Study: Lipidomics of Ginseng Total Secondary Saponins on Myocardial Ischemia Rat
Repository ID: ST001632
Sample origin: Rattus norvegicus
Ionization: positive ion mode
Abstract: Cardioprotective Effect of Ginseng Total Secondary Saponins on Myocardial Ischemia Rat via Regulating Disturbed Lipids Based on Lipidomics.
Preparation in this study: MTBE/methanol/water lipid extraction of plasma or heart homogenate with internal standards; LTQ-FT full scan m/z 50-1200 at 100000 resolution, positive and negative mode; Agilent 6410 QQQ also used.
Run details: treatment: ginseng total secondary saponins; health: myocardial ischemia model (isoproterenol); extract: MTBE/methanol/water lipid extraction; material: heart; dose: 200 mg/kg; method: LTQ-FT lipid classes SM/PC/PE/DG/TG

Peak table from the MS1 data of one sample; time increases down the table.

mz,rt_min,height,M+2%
430.696,1.07,2.8e3,-
490.652,1.18,1.9e3,-
506.626,1.26,2.1e3,-
420.885,1.28,2.5e3,-
478.844,1.28,1.9e3,-
400.827,1.32,2.5e3,-
460.783,1.32,1.4e3,-
468.815,1.35,2.2e3,-
490.652,1.35,1.7e3,-
538.800,1.35,1.2e3,-
556.861,1.35,1.0e3,-
410.856,1.37,2.7e3,-
528.770,1.37,1.7e3,-
500.681,1.42,1.1e3,-
468.815,1.55,1.6e3,-
520.333,2.65,4.6e3,-
564.359,2.81,4.1e3,-
815.579,3.30,3.1e3,-
696.537,3.32,6.6e3,-
792.595,3.42,7.8e3,-
927.661,3.51,6.5e3,-
599.548,3.76,4.5e3,-
793.599,3.87,1.6e3,-
407.240,4.86,4.5e3,-
696.537,4.98,2.1e3,-
927.661,5.02,2.1e3,-
570.930,5.23,4.5e3,-
793.598,5.36,1.6e3,-
927.661,5.54,2.2e3,-
406.353,5.67,6.4e3,-
450.379,5.71,4.0e3,-
494.405,5.71,2.3e3,-
752.249,5.72,3.6e3,-
753.253,5.78,1.9e3,-
594.161,5.80,1.2e3,-
696.537,5.92,2.0e3,-
783.426,5.96,8.1e3,61
402.321,6.34,6.6e3,-
680.316,6.61,6.7e3,-
685.271,6.66,5.5e3,-
